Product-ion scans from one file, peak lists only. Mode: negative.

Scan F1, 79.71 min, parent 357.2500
mass Height
339.250 1.000
341.366 0.158
323.265 0.096
293.055 0.042
257.195 0.036
297.186 0.034
271.140 0.030

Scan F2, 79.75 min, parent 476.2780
mass Height
279.261 1.000

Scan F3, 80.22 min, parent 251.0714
mass Height
233.159 1.000
209.230 0.973
207.125 0.670
208.152 0.561
222.116 0.469
180.204 0.354
223.284 0.313
179.054 0.311
183.221 0.291
221.114 0.252
148.839 0.149
136.995 0.136
197.134 0.087
111.045 0.079
203.059 0.076
193.193 0.068
166.916 0.064
72.951 0.060

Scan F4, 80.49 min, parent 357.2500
mass Height
339.247 1.000
297.249 0.155
341.234 0.149
323.360 0.097
311.235 0.046
271.295 0.039
285.209 0.035
295.336 0.031

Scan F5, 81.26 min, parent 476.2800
mass Height
279.262 1.000

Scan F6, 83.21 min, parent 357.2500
mass Height
339.254 1.000
323.329 0.135
341.331 0.127
285.272 0.063

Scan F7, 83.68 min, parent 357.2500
mass Height
339.245 1.000
341.374 0.136
323.342 0.132
285.196 0.037
315.207 0.031

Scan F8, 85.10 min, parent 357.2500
mass Height
339.257 1.000
341.336 0.142
323.362 0.068
229.175 0.047
299.250 0.044
285.354 0.042
271.236 0.034
257.318 0.034
243.298 0.031

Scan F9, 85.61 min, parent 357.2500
mass Height
339.253 1.000
341.249 0.181
323.241 0.114
271.323 0.064
297.349 0.042
285.333 0.040

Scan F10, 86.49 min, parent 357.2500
mass Height
339.258 1.000
341.413 0.150
323.302 0.133
271.333 0.062
285.269 0.057
215.139 0.051
187.111 0.046
321.335 0.045
297.278 0.044
299.204 0.034
257.259 0.031
255.238 0.031

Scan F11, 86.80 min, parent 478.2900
mass Height
214.113 1.000
227.038 0.333
253.315 0.241
460.061 0.231
460.785 0.148
356.431 0.139
461.396 0.139
433.200 0.130
462.449 0.111
338.190 0.093
239.899 0.065
393.096 0.065
434.994 0.065
328.403 0.056

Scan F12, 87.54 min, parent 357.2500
mass Height
339.257 1.000
341.314 0.283
285.283 0.059
323.257 0.059
297.251 0.058
243.210 0.051
185.157 0.044
271.175 0.042
257.163 0.041
214.994 0.040
255.212 0.035
201.210 0.032

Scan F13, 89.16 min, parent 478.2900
mass Height
281.285 1.000

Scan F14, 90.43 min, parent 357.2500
mass Height
339.258 1.000
341.185 0.257
323.374 0.089
285.287 0.081
297.373 0.066
229.111 0.055
257.164 0.054
299.196 0.047
269.261 0.045
171.164 0.045
263.301 0.043
213.081 0.041
243.203 0.038
199.196 0.034
200.950 0.034
215.131 0.031
255.165 0.030

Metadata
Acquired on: LTQ-FT
